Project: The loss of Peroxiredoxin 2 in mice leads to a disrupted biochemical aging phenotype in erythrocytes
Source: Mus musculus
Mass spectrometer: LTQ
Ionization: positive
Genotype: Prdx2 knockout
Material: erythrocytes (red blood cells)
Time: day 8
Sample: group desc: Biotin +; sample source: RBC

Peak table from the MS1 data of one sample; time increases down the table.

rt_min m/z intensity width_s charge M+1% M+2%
5.50 847.1 2.8e4 2 - - -
5.50 606.5 2.7e4 6 - - -
5.50 253.2 2.7e4 7 - - -
5.50 733.3 2.5e4 7 - - -
5.50 903.3 2.4e4 6 - - -
5.50 536.2 2.4e4 7 - - -
5.50 270.2 1.6e4 5 - - -
5.50 203.1 6.8e4 30 - - -
5.50 607.4 5.1e4 2 1 55 -
5.50 578.5 3.6e4 3 - - -
5.50 672.5 3.5e4 7 - - -
5.50 592.4 2.4e4 7 - - -
5.50 740.6 2.0e4 2 - - -
5.50 598.4 1.6e4 6 - - -
5.51 806.7 7.9e4 2 - - -
5.51 421.3 6.8e4 3 - - -
5.51 478.1 6.1e4 2 - - -
5.51 799.6 4.2e4 4 - - -
5.51 495.5 4.0e4 8 - - -
5.51 408.0 4.0e4 4 - - -
5.51 835.0 3.7e4 4 - - -
5.51 819.5 3.7e4 4 - - -
5.51 610.5 3.4e4 3 - - -
5.51 609.6 3.2e4 2 - - -
5.51 499.1 3.1e4 2 - - -
5.51 774.4 2.7e4 2 - - -
5.51 561.4 2.7e4 5 - - -
5.51 674.4 2.5e4 4 - - -
5.51 538.1 2.0e4 4 - - -
5.51 225.3 1.8e4 4 - - -
5.52 760.3 2.7e4 2 - - -
5.52 516.2 2.6e4 2 - - -
5.52 235.1 1.9e4 9 - - -
5.52 450.1 7.7e4 4 - - -
5.52 311.3 2.9e4 7 - - -
5.52 785.5 2.7e4 3 - - -
5.52 673.5 2.2e4 5 - - -
5.52 438.3 1.9e4 4 - - -
5.52 605.4 1.7e4 2 - - -
5.52 720.2 1.5e4 5 - - -
5.53 722.2 8.0e4 6 - - -
5.53 484.3 6.0e4 3 - - -
5.53 636.5 5.6e4 5 - - -
5.53 344.4 5.6e4 3 - - -
5.53 637.7 5.2e4 5 - - -
5.53 404.1 5.0e4 4 - - -
5.53 313.3 4.3e4 7 - - -
5.53 693.6 2.9e4 8 - - -
5.53 218.1 2.4e4 19 - - -
5.53 572.3 2.1e4 3 - - -
5.53 658.3 2.0e4 9 - - -
5.53 192.2 1.9e4 6 - - -
5.53 894.4 1.6e4 3 - - -
5.54 435.5 6.6e4 4 - - -
5.54 856.5 6.3e4 2 - - -
5.54 679.2 6.1e4 3 - - -
5.54 648.4 5.5e4 3 - - -
5.54 644.5 3.6e4 2 - - -
5.54 616.4 3.5e4 2 - - -
5.54 796.6 3.5e4 3 1 77 -
5.54 284.2 3.2e4 23 - - -
5.54 622.3 3.1e4 8 - - -
5.54 792.4 2.5e4 4 - - -
5.54 789.6 2.5e4 3 - - -
5.54 707.3 2.4e4 3 - - -
5.54 717.6 2.1e4 3 - - -
5.54 559.2 1.9e4 3 - - -
5.54 820.5 7.9e4 2 1 66 -
5.54 335.2 7.6e4 3 - - -
5.54 337.1 7.2e4 3 - - -
5.54 824.4 6.4e4 3 - - -
5.54 594.3 5.8e4 2 - - -
5.54 617.5 5.5e4 6 - - -
5.54 858.5 5.4e4 2 1 60 -
5.54 878.4 5.0e4 3 - - -
5.54 813.3 5.0e4 3 - - -
5.54 408.8 4.9e4 5 - - -
5.54 702.6 4.7e4 3 - - -
5.54 744.4 4.7e4 6 - - -
5.54 546.4 4.6e4 2 - - -
5.54 556.3 4.3e4 3 - - -
5.54 467.2 4.2e4 3 - - -
5.54 315.2 4.1e4 5 - - -
5.54 880.2 3.7e4 4 - - -
5.54 643.5 3.5e4 2 - - -
5.54 864.4 3.4e4 4 - - -
5.54 514.2 2.8e4 5 - - -
5.54 350.2 2.6e4 3 - - -
5.54 902.3 2.0e4 2 - - -
5.54 670.2 2.0e4 4 - - -
5.54 291.2 1.8e4 7 - - -
5.55 366.3 8.2e4 2 - - -
5.55 517.6 7.7e4 2 - - -
5.55 905.3 6.9e4 2 - - -
5.55 790.4 6.5e4 6 1 43 -
5.55 171.2 5.7e4 26 - - -
5.55 857.5 5.7e4 2 - - -
5.55 473.3 5.7e4 2 - - -
5.55 686.3 5.5e4 3 1 41 -
5.55 512.3 5.5e4 2 - - -
5.55 832.5 5.4e4 3 - - -
5.55 846.6 4.5e4 3 - - -
5.55 159.2 4.0e4 5 - - -
5.55 866.7 3.3e4 10 - - -
5.55 710.7 3.1e4 3 - - -
5.55 237.2 3.0e4 4 - - -
5.55 406.7 2.9e4 2 - - -
5.55 780.6 2.9e4 2 - - -
5.55 684.2 2.8e4 2 - - -
5.55 645.6 2.6e4 8 - - -
5.55 575.7 2.5e4 5 - - -
5.55 802.1 2.4e4 3 - - -
5.55 732.2 2.3e4 2 - - -
5.55 601.4 2.1e4 3 - - -
5.55 882.8 2.1e4 3 - - -
5.55 460.1 2.0e4 3 - - -
5.55 700.6 1.9e4 6 - - -
5.55 242.3 1.5e4 3 - - -
5.55 933.9 1.5e4 5 - - -
5.56 665.5 8.1e4 4 - - -
5.56 385.4 7.0e4 2 - - -
5.56 371.2 4.5e4 2 - - -
5.56 381.3 3.5e4 4 - - -
5.56 641.5 2.6e4 3 - - -
5.56 668.2 2.5e4 3 - - -
5.56 890.1 2.4e4 3 - - -
5.56 170.1 2.2e4 25 - - -
5.56 249.2 1.8e4 4 - - -
5.56 712.0 1.5e4 3 - - -
5.56 252.1 1.3e4 5 - - -
5.56 143.2 1.3e4 18 - - -
5.56 380.2 8.0e4 2 - - -
5.56 341.2 7.8e4 2 1 37 -
5.56 578.1 6.2e4 3 - - -
5.56 424.4 5.9e4 3 - - -
5.56 870.5 3.8e4 3 - - -
5.56 533.4 3.7e4 14 - - -
5.56 452.1 2.9e4 5 - - -
5.56 621.3 2.9e4 5 - - -
5.56 580.2 2.9e4 3 - - -
5.56 800.7 2.7e4 11 - - -
5.56 715.9 2.7e4 3 - - -
5.56 848.6 2.3e4 6 - - -
5.56 269.1 2.1e4 4 - - -
5.56 881.8 2.0e4 5 - - -
5.56 750.7 1.9e4 3 - - -
5.56 261.2 1.7e4 8 - - -
5.56 566.4 1.3e4 2 - - -
5.57 508.2 6.5e4 2 - - -
5.57 558.2 5.5e4 2 - - -
5.57 450.1 5.0e4 2 - - -
5.57 486.2 4.7e4 3 - - -
5.57 798.8 3.5e4 3 - - -
5.57 768.4 3.0e4 8 - - -
5.57 483.2 3.0e4 3 - - -
5.57 306.4 2.7e4 3 - - -
5.57 853.9 2.4e4 5 - - -
5.57 525.4 2.1e4 6 - - -
5.57 915.8 2.0e4 3 - - -
5.57 281.3 1.5e4 7 - - -
5.58 666.3 6.6e4 4 - - -
5.58 164.3 5.2e4 7 - - -
5.58 351.3 4.0e4 3 - - -
5.58 668.9 3.4e4 2 - - -
5.58 825.4 3.1e4 4 - - -
5.58 524.4 2.3e4 1 - - -
5.58 619.4 1.5e4 4 - - -
5.58 523.3 1.4e4 2 - - -
5.58 264.2 1.2e4 5 - - -
5.58 498.3 5.5e4 3 - - -
5.58 436.3 3.5e4 6 - - -
5.58 606.4 2.1e4 1 - - -
5.58 671.9 1.8e4 2 - - -
5.58 231.2 1.8e4 4 - - -
5.59 760.4 2.5e4 2 - - -
5.59 406.3 1.7e4 2 - - -
5.59 535.5 1.5e4 3 - - -
5.60 697.3 4.3e4 2 - - -
5.60 696.5 4.3e4 2 - - -
5.60 336.7 4.2e4 3 - - -
5.60 771.3 1.7e4 3 - - -
5.60 262.1 1.1e4 2 - - -
5.60 650.4 7.9e4 2 1 43 -
5.60 828.2 6.7e4 3 - - -
5.60 695.0 5.9e4 2 - - -
5.60 793.0 3.0e4 4 - - -
5.60 230.1 1.9e4 3 - - -
5.60 903.6 1.4e4 3 - - -
5.61 828.4 7.0e4 8 - - -
5.61 176.1 2.1e4 9 - - -
5.61 774.5 1.6e4 4 - - -
5.61 263.2 1.1e4 6 - - -
5.62 792.4 6.5e4 4 1 52 -
5.62 729.5 2.9e4 3 - - -
5.62 706.4 5.5e4 4 1 46 -
5.62 404.2 5.0e4 4 - - -
5.62 731.4 2.5e4 7 - - -
5.62 858.2 1.8e4 4 - - -
5.62 745.6 1.8e4 4 - - -
5.62 214.1 1.6e4 3 - - -
5.62 260.2 1.4e4 5 - - -
5.62 742.0 1.3e4 1 - - -
5.63 786.2 2.5e4 7 - - -
5.63 845.5 2.4e4 2 - - -
5.63 615.0 1.5e4 4 - - -
5.63 620.4 1.3e4 5 - - -
5.63 291.2 1.2e4 4 - - -
5.63 137.2 1.1e4 5 - - -
5.63 900.3 6.9e4 2 - - -
5.63 889.8 5.8e4 2 - - -
5.63 477.4 4.1e4 2 - - -
5.63 714.8 3.8e4 6 - - -
5.63 539.8 3.0e4 2 - - -
5.63 692.2 2.6e4 3 - - -
5.63 787.0 2.6e4 2 - - -
5.63 769.6 2.5e4 1 - - -
5.63 914.6 2.5e4 2 - - -
5.63 710.0 1.6e4 2 - - -
5.63 861.0 1.4e4 6 - - -
5.63 446.6 1.2e4 2 - - -
5.64 469.5 3.7e4 4 - - -
5.64 526.3 3.5e4 3 - - -
5.64 708.5 2.9e4 4 - - -
5.64 527.4 2.7e4 1 - - -
5.64 507.4 2.5e4 6 - - -
5.64 233.1 1.8e4 4 - - -
5.64 564.2 1.3e4 3 - - -
5.64 473.9 1.2e4 2 - - -
5.64 488.7 1.2e4 3 - - -
5.65 410.6 4.3e4 2 - - -
5.65 826.0 2.8e4 2 - - -
5.65 512.0 2.7e4 2 - - -
5.65 532.2 2.7e4 3 - - -
5.65 884.0 2.3e4 3 - - -
5.65 152.1 6.7e4 47 - - -
5.65 443.4 4.2e4 2 - - -
5.65 468.0 3.0e4 5 - - -
5.65 812.0 2.8e4 3 - - -
5.65 254.2 2.3e4 2 - - -
5.66 363.3 4.6e4 4 - - -
5.66 350.3 4.5e4 3 - - -
5.66 382.2 4.0e4 4 - - -
5.66 256.2 3.2e4 4 - - -
5.66 503.1 2.9e4 3 - - -
5.66 424.2 2.4e4 8 - - -
5.66 743.5 2.3e4 7 - - -
5.66 861.6 2.3e4 6 - - -
5.66 599.7 2.2e4 3 - - -
5.66 481.2 1.9e4 4 - - -
5.66 554.3 1.8e4 3 - - -
5.66 664.7 1.7e4 4 - - -
5.66 767.8 1.6e4 2 - - -
5.66 158.2 1.6e4 11 - - -
5.67 313.2 5.0e4 2 - - -
5.67 737.5 4.9e4 4 1 44 -
5.67 197.1 3.8e4 6 - - -
5.67 306.3 3.5e4 3 - - -
5.67 510.4 2.4e4 3 - - -
5.67 759.5 2.0e4 3 - - -
5.67 153.2 1.8e4 19 - - -
5.67 876.4 7.9e4 2 1 42 -
5.67 329.4 7.8e4 3 - - -
5.67 722.8 5.9e4 8 - - -
5.67 210.1 5.3e4 20 - - -
5.67 733.8 5.1e4 4 - - -
5.67 830.4 4.7e4 4 - - -
5.67 278.2 4.3e4 2 - - -
5.67 335.3 4.2e4 2 - - -
5.67 390.4 4.1e4 5 - - -
5.67 878.6 4.0e4 5 - - -
5.67 818.5 2.9e4 3 - - -
5.67 304.2 2.7e4 13 - - -
5.67 312.4 2.6e4 2 - - -
5.67 374.3 2.4e4 4 - - -
5.67 568.1 2.2e4 4 - - -
5.67 358.2 2.2e4 6 - - -
5.67 466.2 2.2e4 4 - - -
5.67 381.4 2.1e4 4 - - -
5.67 131.2 2.0e4 4 - - -
5.67 482.9 1.9e4 4 - - -
5.67 465.3 1.9e4 4 - - -
5.67 262.2 1.8e4 3 - - -
5.67 778.4 1.8e4 4 - - -
5.67 247.1 1.7e4 4 - - -
5.67 286.3 1.6e4 17 - - -
5.67 690.9 1.4e4 3 - - -
5.67 940.4 1.4e4 3 - - -
5.68 200.9 8.0e4 10 - - -
5.68 435.1 6.9e4 3 - - -
5.68 477.8 6.9e4 3 - - -
5.68 172.3 5.2e4 9 - - -
5.68 410.2 4.6e4 4 - - -
5.68 282.3 4.2e4 4 - - -
5.68 357.2 4.0e4 4 - - -
5.68 336.4 3.3e4 3 - - -
5.68 398.1 3.2e4 7 - - -
5.68 874.4 3.1e4 6 1 47 -
5.68 491.5 3.0e4 3 - - -
5.68 366.1 2.6e4 2 - - -
5.68 520.9 2.6e4 5 - - -
5.68 297.2 2.5e4 3 - - -
5.68 295.2 2.4e4 3 - - -
5.68 372.2 2.4e4 9 - - -
5.68 388.3 2.3e4 3 - - -
5.68 742.7 2.2e4 2 - - -
5.68 328.2 2.2e4 6 - - -
5.68 452.1 2.2e4 2 - - -
5.68 720.6 2.1e4 7 - - -
5.68 543.4 2.1e4 4 - - -
5.68 485.3 2.0e4 4 - - -
5.68 779.6 1.9e4 4 - - -
5.68 267.2 1.8e4 2 - - -
5.68 696.5 1.7e4 4 - - -
5.68 608.7 1.6e4 4 - - -
5.68 649.4 1.6e4 5 - - -
5.68 569.3 1.6e4 2 - - -
5.68 558.2 1.6e4 4 - - -
5.68 668.3 1.2e4 5 - - -
5.69 639.2 6.1e4 3 - - -
5.69 728.5 5.4e4 6 1 61 -
5.69 890.3 4.6e4 2 - - -
5.69 186.1 4.2e4 19 - - -
5.69 862.2 4.1e4 4 - - -
5.69 177.0 3.9e4 21 - - -
5.69 892.1 3.0e4 6 - - -
5.69 373.3 2.7e4 4 - - -
5.69 868.4 2.4e4 6 - - -
5.69 380.3 2.3e4 6 - - -
5.69 405.3 2.3e4 8 - - -
5.69 231.1 2.1e4 16 - - -
5.69 225.2 2.0e4 5 - - -
5.69 494.4 1.9e4 3 - - -
5.69 679.6 1.6e4 4 - - -
5.69 903.3 1.5e4 3 - - -
5.69 589.7 1.5e4 3 - - -
5.69 857.6 1.5e4 4 - - -
5.69 309.2 1.4e4 3 - - -
5.69 435.4 8.5e4 9 - - -
5.69 564.4 7.5e4 2 - - -
5.69 829.4 5.3e4 7 - - -
5.69 848.4 4.1e4 7 - - -
5.69 378.4 3.8e4 4 - - -
5.69 767.2 3.7e4 5 - - -
5.69 698.4 3.2e4 2 1 71 -
5.69 844.4 3.0e4 6 - - -
5.69 885.9 2.8e4 5 - - -
5.69 503.4 2.7e4 9 - - -
5.69 687.4 2.6e4 3 1 61 -
5.69 377.5 2.6e4 6 - - -
5.69 437.4 2.1e4 6 - - -
5.69 702.3 2.0e4 4 - - -
5.69 219.1 1.8e4 5 - - -
5.69 486.1 1.7e4 5 - - -
5.69 670.6 1.6e4 2 - - -
5.69 509.2 1.2e4 5 - - -
5.70 854.5 7.0e4 4 1 81 -
5.70 337.3 3.5e4 5 - - -
5.70 883.7 2.4e4 2 - - -
5.70 825.4 2.3e4 3 - - -
5.70 622.4 2.0e4 2 - - -
5.71 836.4 8.1e4 3 - - -
5.71 676.4 5.6e4 2 1 49 -
5.71 850.5 4.0e4 5 1 79 -
5.71 766.4 3.9e4 5 - - -
5.71 863.9 3.8e4 3 - - -
5.71 492.2 3.7e4 5 - - -
5.71 412.6 3.6e4 5 - - -
5.71 866.7 3.2e4 7 1 64 -
5.71 858.3 3.0e4 4 - - -
5.71 662.4 2.3e4 5 - - -
5.71 444.4 2.0e4 9 - - -
5.71 937.2 1.8e4 3 - - -
5.71 587.5 1.8e4 6 - - -
5.71 880.7 1.5e4 2 - - -
5.71 822.5 7.1e4 3 1 81 -
5.71 428.1 6.6e4 3 - - -
5.71 433.3 6.4e4 6 - - -
5.71 346.1 6.0e4 2 - - -
5.71 820.5 5.8e4 5 1 61 -
5.71 447.2 4.0e4 4 - - -
5.71 414.3 3.8e4 9 - - -
5.71 842.5 3.8e4 3 - - -
5.71 672.6 2.9e4 7 1 64 -
5.71 746.4 2.7e4 6 - - -
5.71 912.1 2.7e4 6 - - -
5.71 348.2 2.5e4 4 - - -
5.71 789.0 2.3e4 3 - - -
5.71 945.1 2.2e4 4 - - -
5.71 322.2 2.1e4 4 - - -
5.71 915.9 2.1e4 4 - - -
5.71 882.7 1.9e4 4 - - -
5.71 315.2 1.8e4 8 - - -
5.71 277.3 1.5e4 2 - - -
5.71 920.6 1.5e4 2 - - -
5.72 732.5 6.4e4 4 1 56 -
5.72 801.5 5.6e4 4 - - -
5.72 798.5 5.3e4 4 - - -
5.72 833.4 4.0e4 5 - - -
5.72 849.6 3.6e4 5 - - -
5.72 351.3 3.4e4 6 - - -
